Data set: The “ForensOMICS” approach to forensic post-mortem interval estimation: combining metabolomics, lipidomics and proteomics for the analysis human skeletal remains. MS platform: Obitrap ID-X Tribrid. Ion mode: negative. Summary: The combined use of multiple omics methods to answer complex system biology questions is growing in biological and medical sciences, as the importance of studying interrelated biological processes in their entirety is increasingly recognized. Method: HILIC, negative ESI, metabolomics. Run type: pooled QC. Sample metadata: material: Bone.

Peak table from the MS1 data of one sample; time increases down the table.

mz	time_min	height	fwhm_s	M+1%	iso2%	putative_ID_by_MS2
493.067	2.54	3.5e5	10	39	24
606.472	2.55	7.5e5	10	-	-
450.313	2.55	7.0e5	25	-	-
775.607	2.55	2.6e5	4	46	-
661.521	2.56	5.3e5	4	49	14
416.372	2.57	1.3e7	5	29	4
485.346	2.57	2.9e5	7	29	-	C27H49O7-
524.334	2.58	5.0e5	5	26	-
405.266	2.59	1.1e6	6	24	-
593.476	2.59	8.6e5	11	47	-
511.398	2.59	4.2e5	10	-	-
554.344	2.59	2.9e5	7	37	-
377.271	2.60	1.3e7	12	24	2
559.471	2.60	3.4e6	3	38	9
439.341	2.60	2.0e6	6	26	4	C26H47O5-
379.156	2.60	1.4e6	6	27	-
611.505	2.60	1.3e6	5	41	11
544.311	2.60	4.9e5	9	36	-
433.330	2.60	4.8e5	5	32	-
511.362	2.60	4.7e5	6	38	-
469.351	2.60	3.3e5	11	-	-
464.282	2.61	3.9e5	3	-	-
725.591	2.61	3.9e5	6	47	28
499.362	2.63	2.0e6	5	33	7	C28H51O7-
549.417	2.63	1.4e6	4	30	7
526.349	2.63	1.3e6	5	26	5	C25H53NO8P-
372.274	2.63	6.0e5	4	21	-	C20H38NO5-
434.302	2.63	5.7e5	5	26	33
616.350	2.63	4.3e5	19	-	-
445.301	2.63	4.2e5	4	22	-
691.534	2.63	3.1e5	12	57	-
463.341	2.64	2.5e6	4	30	4	C28H47O5-
436.281	2.64	1.7e6	5	25	8	C21H43NO6P-
581.138	2.64	1.5e6	6	52	36
367.242	2.64	8.4e5	13	25	43
537.414	2.64	7.8e5	14	35	-
658.397	2.64	6.6e5	18	-	-
379.267	2.64	4.7e5	16	27	-
462.297	2.64	4.2e5	6	-	-
419.351	2.64	3.8e5	4	26	-
394.261	2.64	3.1e5	19	-	-
730.437	2.64	3.0e5	26	-	-
709.485	2.64	2.7e5	10	41	-
708.470	2.65	4.5e5	4	-	-
353.182	2.65	4.0e5	5	22	18
481.329	2.66	2.8e5	16	-	-
525.378	2.67	2.4e6	6	30	6	C30H53O7-
552.365	2.67	9.7e5	5	30	7
395.315	2.67	3.4e5	5	28	-	C24H43O4-
731.155	2.72	2.8e5	5	75	49
807.152	2.73	4.3e5	5	71	57
568.360	2.82	7.2e6	6	29	6
636.347	2.83	7.0e5	6	35	8
481.329	2.83	2.7e5	4	29	43
595.492	2.84	6.8e5	9	41	12	C36H67O6-
663.536	2.84	6.1e5	3	54	16	C44H71O4-
475.341	2.84	5.5e5	4	32	-
493.358	2.84	4.4e5	17	40	-
505.391	2.84	4.1e5	9	30	-
659.399	2.84	3.9e5	17	-	-
704.334	2.84	3.2e5	7	27	-
608.487	2.86	3.1e6	6	35	7
409.330	2.86	1.0e6	5	24	-	C25H45O4-
453.356	2.86	5.0e5	5	30	-
587.505	2.86	4.7e5	3	50	-
633.432	2.86	3.4e5	16	-	-
563.430	2.86	3.3e5	9	41	-
403.286	2.86	3.0e5	13	33	-
564.264	2.86	2.5e5	5	32	-
491.357	2.87	5.8e6	18	39	-
465.302	2.87	3.2e6	5	27	2
355.157	2.87	1.9e6	5	24	2
511.471	2.87	1.1e6	3	34	-	C32H63O4-
685.487	2.87	7.8e5	8	-	-
589.445	2.87	7.5e5	11	38	-
379.267	2.87	7.0e5	14	-	-
607.455	2.87	4.7e5	11	-	-
419.318	2.87	4.5e5	14	44	-
477.323	2.89	2.6e5	6	44	-
537.487	2.90	5.2e5	4	45	-	C34H65O4-
548.295	2.90	2.8e5	6	28	-
591.460	2.91	7.5e6	11	39	-	C36H63O6-
480.308	2.91	3.6e6	6	25	6
811.591	2.91	9.0e5	7	49	15
659.448	2.91	6.7e5	7	43	-
379.278	2.91	4.1e5	12	-	-
686.490	2.91	3.6e5	7	29	-
622.503	2.91	3.4e5	7	41	-
727.497	2.91	3.1e5	10	37	-
580.528	2.91	2.6e5	5	31	-
467.372	2.92	4.4e5	7	27	-	C28H51O5-
377.271	2.93	1.8e7	12	25	-
405.266	2.93	7.8e5	9	25	-
453.393	2.93	4.5e5	6	34	-
384.933	2.93	3.7e5	14	-	-
692.538	2.93	2.5e5	12	-	-
563.502	2.94	7.4e6	5	41	9
613.520	2.94	1.9e6	6	38	10
381.172	2.94	1.6e6	9	28	4
837.606	2.94	8.1e5	7	52	14
727.607	2.94	3.7e5	6	64	24
452.921	2.94	3.3e5	13	-	-
370.295	2.95	6.9e5	5	21	-
605.403	2.95	3.4e5	5	45	15
467.318	2.95	2.7e5	4	32	-
590.279	2.95	2.6e5	8	41	14
509.328	2.96	1.7e6	4	31	4
539.429	2.96	9.7e5	9	35	-
544.311	2.96	7.4e5	10	34	9
606.439	2.96	6.3e5	5	-	-
479.318	2.96	6.2e5	5	-	-
653.461	2.96	6.1e5	8	39	-	C37H65O9-
691.534	2.96	5.1e5	12	-	-
569.334	2.96	3.4e5	13	39	15
809.575	2.96	2.9e5	8	54	-
627.481	2.96	2.8e5	8	-	-
487.341	2.97	6.2e5	5	31	-	C30H47O5-
711.502	2.97	4.8e5	9	46	22
595.467	2.97	4.1e5	5	44	-
679.476	2.97	4.0e5	8	49	-	C39H67O9-
615.460	2.98	2.9e5	13	44	-
565.445	3.00	4.7e6	16	38	-	C34H61O6-
609.470	3.00	5.2e5	14	53	-
648.518	3.01	4.8e5	5	54	-
573.450	3.01	2.9e5	9	51	-
655.157	3.02	4.7e6	5	56	44
367.242	3.02	1.1e6	7	20	36
601.422	3.02	3.2e5	5	55	46
394.261	3.03	4.5e5	10	22	8
628.440	3.03	4.1e5	5	32	14
481.329	3.03	3.9e5	6	28	35
537.378	3.03	2.7e5	5	43	-
627.437	3.04	2.8e5	5	-	-
464.313	3.11	7.5e5	6	24	4	C23H47NO6P-
554.380	3.12	2.9e5	6	33	-
681.479	3.20	2.9e5	5	38	-	C36H65N4O8-
1007.582	3.24	3.1e5	6	66	19
521.383	3.29	4.1e5	5	35	7
533.422	3.32	1.1e6	6	34	5
695.494	3.32	8.0e5	7	46	12	C37H67N4O8-
575.466	3.32	5.0e5	13	37	-	C36H63O5-
685.465	3.32	4.0e5	6	39	33
588.428	3.33	3.2e5	10	28	8	C32H62NO6S-
593.476	3.35	8.8e6	33	41	9	C36H65O6-
661.464	3.35	5.7e5	32	43	-	C37H66NaO8-
729.451	3.35	2.6e5	10	-	-
573.450	3.39	2.7e5	18	48	-
704.493	3.40	5.0e5	5	43	21
711.480	3.40	4.4e5	3	48	47
721.509	3.41	1.7e6	6	47	10
515.349	3.41	1.7e6	5	34	36
542.368	3.41	9.4e5	4	31	8
629.453	3.41	9.3e5	10	53	35
656.472	3.41	6.7e5	3	44	12
525.377	3.41	6.7e5	6	35	6	C30H53O7-
677.474	3.41	3.5e5	3	43	36
367.242	3.42	1.0e6	9	-	-
687.502	3.43	9.3e5	6	46	14	C38H71O10-
479.372	3.44	4.0e6	6	30	6
399.346	3.44	1.5e6	6	26	3	C24H47O4-
567.533	3.44	8.6e5	3	41	8	C36H71O4-
383.188	3.45	1.7e6	7	26	-
615.536	3.45	4.8e5	6	51	15
379.267	3.45	4.5e5	10	-	-
544.311	3.45	4.0e5	7	50	12
369.239	3.45	4.0e5	8	24	-
372.310	3.45	3.4e5	5	17	-
685.487	3.45	3.3e5	5	32	-
355.320	3.45	2.9e5	19	27	-
405.266	3.45	2.6e5	6	33	-
650.534	3.46	1.6e6	6	41	10
509.383	3.46	2.9e5	5	40	-	C30H53O6-
713.518	3.47	2.3e6	6	42	13
709.509	3.47	1.6e6	5	46	23
551.466	3.47	3.4e5	7	43	-	C34H63O5-
452.921	3.47	3.1e5	9	-	-
368.245	3.47	2.6e5	8	-	-
481.424	3.48	1.1e6	7	34	7	C30H57O4-
517.388	3.48	3.2e5	6	39	14
577.412	3.48	3.0e5	5	33	-
699.480	3.48	2.9e5	6	42	103
384.933	3.48	2.9e5	9	-	-
362.281	3.48	2.8e5	5	28	33
567.460	3.48	5.1e5	34	41	10	C34H63O6-
703.489	3.48	5.1e5	9	-	-
481.329	3.48	3.6e5	9	35	34
604.459	3.50	4.8e5	5	37	-
730.509	3.50	4.3e5	5	41	10
729.175	3.52	6.4e6	5	70	56
387.095	3.52	4.1e5	5	-	-
719.147	3.52	3.8e5	6	70	83
746.165	3.54	2.8e5	6	58	54
735.525	3.55	1.2e6	6	50	13
590.444	3.56	1.6e6	6	36	7	C32H64NO6S-
725.496	3.56	4.3e5	6	49	-
427.232	3.59	5.8e6	6	30	6
417.203	3.59	7.1e5	6	28	39
381.227	3.59	3.9e5	6	27	-
634.470	3.63	3.8e5	7	33	-
577.481	3.67	1.2e6	10	45	10	C36H65O5-
961.600	3.70	4.1e5	6	64	23
549.450	3.77	4.6e5	18	40	-	C34H61O5-
354.278	3.77	4.3e5	5	25	-
574.449	3.78	6.3e5	6	-	-
1025.605	3.78	3.7e5	6	56	47
695.495	3.84	2.5e5	5	44	-
576.469	3.85	4.1e5	23	-	-
618.475	3.88	1.2e6	6	36	6	C34H68NO6S-
575.466	3.88	1.1e6	25	-	-	C36H63O5-
508.351	3.88	3.8e5	11	28	-
709.510	3.89	1.1e6	6	45	10
699.481	3.90	5.5e5	7	45	41
650.534	3.90	2.6e5	6	40	12
368.258	3.91	2.8e5	6	27	-
735.526	3.95	4.0e5	6	42	8
1035.613	3.96	5.8e5	6	65	27
383.351	3.97	7.5e5	19	-	-	C24H47O3-
1039.621	3.97	3.1e5	7	62	57
595.492	4.04	6.2e5	7	39	9	C36H67O6-
723.525	4.09	3.2e6	7	46	11
713.496	4.09	1.9e6	7	44	37
791.512	4.09	5.8e5	7	47	12
837.501	4.09	5.5e5	7	66	24
740.515	4.10	8.8e5	8	51	15
762.535	4.10	2.7e5	7	46	14
739.512	4.15	8.2e5	8	-	-
749.541	4.16	1.4e6	8	47	11
817.528	4.16	2.9e5	8	48	12
766.530	4.16	2.7e5	8	42	9
579.497	4.20	7.2e5	10	41	9
1035.613	4.20	2.9e5	6	64	23
820.184	4.22	7.1e5	5	64	56
793.165	4.23	4.9e5	5	73	88
803.194	4.24	3.4e6	6	74	62
1151.701	4.26	3.3e5	6	64	25
737.541	4.28	4.0e6	5	45	11	C40H73N4O8-
727.512	4.28	1.4e6	7	47	37
851.517	4.28	5.7e5	6	54	18
805.527	4.28	4.8e5	7	44	14	C41H74N4NaO10-
573.450	4.28	2.7e5	18	36	-	C36H61O5-
763.556	4.34	2.6e6	6	46	12
753.527	4.34	1.1e6	7	65	45
831.544	4.34	4.7e5	7	43	13
780.546	4.34	4.6e5	7	40	13
877.533	4.34	4.5e5	7	61	23
551.466	4.35	4.9e5	18	41	10	C34H63O5-
777.585	4.39	3.4e5	39	51	-	C46H81O9-
509.455	4.44	4.3e5	9	32	7	C32H61O4-
693.492	4.54	3.1e5	14	52	-
695.507	4.54	2.7e5	15	-	-
803.601	4.54	2.6e5	26	59	-
505.330	4.63	5.3e5	5	36	9
577.481	4.64	1.4e6	39	40	-	C36H65O5-
581.512	4.68	7.6e5	6	41	9	C36H69O5-
382.310	4.71	3.1e5	6	27	-
562.518	4.72	4.4e5	7	40	9
1053.637	4.73	3.3e5	7	60	50
779.601	4.80	3.6e5	12	-	-
461.362	4.87	5.0e5	6	27	5	C29H49O4-
575.466	4.88	5.5e5	7	39	-
1067.652	4.99	3.8e5	10	62	-
795.596	5.01	2.9e5	12	56	-
579.497	5.12	1.4e6	6	40	10	C36H67O5-
751.556	5.12	7.7e5	8	53	11
575.466	5.12	6.2e5	16	43	-
741.527	5.12	4.0e5	8	50	39
794.561	5.17	2.6e5	10	43	10
877.211	5.18	3.6e6	6	84	75
777.572	5.18	1.8e6	9	45	-
767.543	5.18	8.6e5	9	57	42
894.201	5.18	6.8e5	6	74	61
779.600	5.18	5.2e5	12	58	16
867.183	5.18	4.9e5	6	83	98
845.559	5.18	3.0e5	9	49	9
891.548	5.18	3.0e5	9	61	-
805.617	5.23	8.1e5	12	55	17
719.532	5.30	2.5e6	6	43	10	SM 32:1;O2, C37H75N2O6P [M+HCOO]-
787.519	5.30	2.6e5	6	44	14
669.492	5.33	4.1e5	9	46	14
579.497	5.38	1.6e6	6	36	9	C36H67O5-
765.572	5.38	1.3e6	6	49	13
755.543	5.38	6.0e5	6	46	39
791.587	5.39	2.9e6	7	52	15
781.559	5.39	1.2e6	8	64	44
859.574	5.39	3.8e5	7	47	14
905.564	5.39	3.5e5	7	69	22
808.577	5.40	3.8e5	7	52	14
745.547	5.42	1.8e6	7	44	11	C40H78N2O8P-
695.508	5.42	9.1e5	13	43	11
479.372	5.51	4.0e5	6	31	7	C29H51O5-
679.513	5.56	5.5e5	9	41	11
557.455	5.77	5.1e5	15	37	-	C36H61O4-
789.585	5.83	3.0e5	6	49	-
572.429	5.85	3.8e6	5	40	8
801.534	5.86	2.6e5	6	-	-
733.547	5.87	1.8e6	6	44	10
643.440	5.88	3.0e5	6	42	11
791.591	6.03	5.5e5	8	53	13
763.560	6.04	8.3e5	6	48	-
943.200	6.12	4.9e5	5	64	40
941.202	6.12	4.4e5	5	-	-
951.230	6.13	3.3e6	5	89	82
968.220	6.13	5.0e5	5	81	71
942.203	6.13	4.3e5	5	-	-
777.586	6.13	3.2e5	7	50	-
467.445	6.16	2.8e5	7	-	-
697.523	6.18	3.4e5	17	45	13
805.605	6.26	2.5e6	8	50	13
795.575	6.26	1.2e6	8	53	38
873.592	6.26	3.9e5	8	43	12
822.594	6.26	2.7e5	7	50	-
919.581	6.26	2.7e5	9	81	34
655.513	6.26	2.5e5	7	45	-
772.555	6.29	3.5e5	6	44	11
779.592	6.30	4.9e5	10	38	-
559.471	6.31	6.0e5	7	39	13	C36H63O4-
648.493	6.32	5.5e5	6	39	10	C37H66N3O6-
906.612	6.34	8.7e5	6	53	18	C47H88NO15-
681.528	6.37	6.4e5	8	46	12
1173.756	6.39	3.5e5	5	85	-
616.350	6.39	2.9e5	134	56	-
658.397	6.40	5.5e5	135	57	20
747.563	6.42	4.3e7	6	45	11
815.550	6.42	4.0e6	7	47	12
883.537	6.43	9.1e5	9	49	16
687.538	6.43	7.4e5	6	43	9
737.535	6.43	6.2e5	7	45	40
799.526	6.43	3.4e5	7	47	19
707.544	6.46	4.8e5	7	41	14
791.601	6.46	4.3e5	8	57	-
951.524	6.47	2.7e5	10	51	-
819.618	6.49	4.9e6	6	50	15
776.541	6.50	3.8e5	7	42	17
887.605	6.50	3.7e5	6	52	13
809.590	6.51	1.3e6	6	49	42
836.610	6.51	3.0e5	6	67	22
817.617	6.52	1.1e6	7	52	-
793.603	6.52	5.7e5	6	57	-
773.578	6.55	9.0e5	6	46	13	SM 36:2;O2, C41H81N2O6P [M+HCOO]-
577.445	6.56	3.4e5	5	44	7
843.632	6.58	5.4e5	6	63	36
835.624	6.58	3.3e5	6	-	-
679.513	6.59	6.0e5	6	42	-
707.543	6.65	5.6e5	9	48	11
705.528	6.65	5.4e5	6	46	-
802.557	6.69	1.4e6	5	44	14
688.489	6.69	2.7e5	6	39	-	C37H72NO8P [M-H]-
559.471	6.71	9.8e5	17	41	-	C36H63O4-
733.559	6.71	6.8e5	9	47	-
544.448	6.72	1.7e6	6	35	31
571.467	6.72	8.9e5	6	-	-
668.454	6.72	4.7e5	6	56	18
622.464	6.72	3.9e5	5	34	8
554.477	6.73	4.5e6	5	34	7	C33H64NO5-
779.601	6.76	3.1e5	6	48	12
744.561	6.78	5.5e5	5	52	15	C41H78NO10-
749.578	6.79	5.2e6	6	45	12
817.617	6.79	7.4e5	6	59	-
817.566	6.79	7.4e5	6	48	11	C41H83N2NaO10P-
885.552	6.79	2.7e5	5	48	12
805.618	6.82	1.4e6	8	-	-
572.461	6.84	5.2e5	6	36	9
731.544	6.84	3.4e5	7	47	-
580.492	6.85	4.8e6	6	39	7	C35H66NO5-
570.463	6.85	1.7e6	6	-	-
597.482	6.85	9.1e5	6	37	8
843.632	6.85	5.5e5	6	59	20
694.469	6.85	4.5e5	6	56	16
648.480	6.85	3.0e5	6	43	-	C36H67NNaO7-
593.440	6.85	2.5e5	5	35	14
535.471	6.88	1.0e6	6	37	9	C34H63O4-
759.575	6.88	2.8e5	9	52	-
831.632	6.89	5.1e5	6	58	-
835.623	6.89	3.2e5	8	51	-
1025.248	6.92	2.9e6	5	94	90
1017.218	6.92	4.2e5	5	75	52
1016.221	6.92	3.8e5	5	-	-
1015.220	6.92	3.4e5	5	-	-
1042.238	6.92	3.1e5	5	98	91
761.578	6.94	2.3e6	6	47	-
829.566	6.94	3.3e5	6	50	25
851.562	7.00	3.1e5	5	45	13	PI 35:0, C44H85O13P [M-H]-
629.474	7.02	2.7e5	6	46	12	C37H66NaO6-
561.486	7.03	3.6e6	5	40	9	C36H65O4-
607.492	7.03	6.2e5	5	47	9
779.601	7.04	3.4e5	7	53	-
807.630	7.05	8.3e5	8	49	15
606.508	7.05	4.7e5	6	-	-	C37H68NO5-
596.479	7.09	3.4e5	6	-	-
975.709	7.09	2.8e5	9	67	24
556.492	7.09	2.6e5	5	37	-
805.618	7.10	1.6e6	6	59	-
394.261	7.10	6.9e5	6	21	-
833.647	7.10	6.3e5	4	54	-
793.616	7.10	5.3e5	30	55	13
416.282	7.10	4.2e5	6	26	-
949.693	7.10	2.7e5	10	53	20
632.498	7.11	2.3e6	6	38	9
367.242	7.11	1.3e6	6	21	35
691.534	7.11	6.9e5	6	57	-
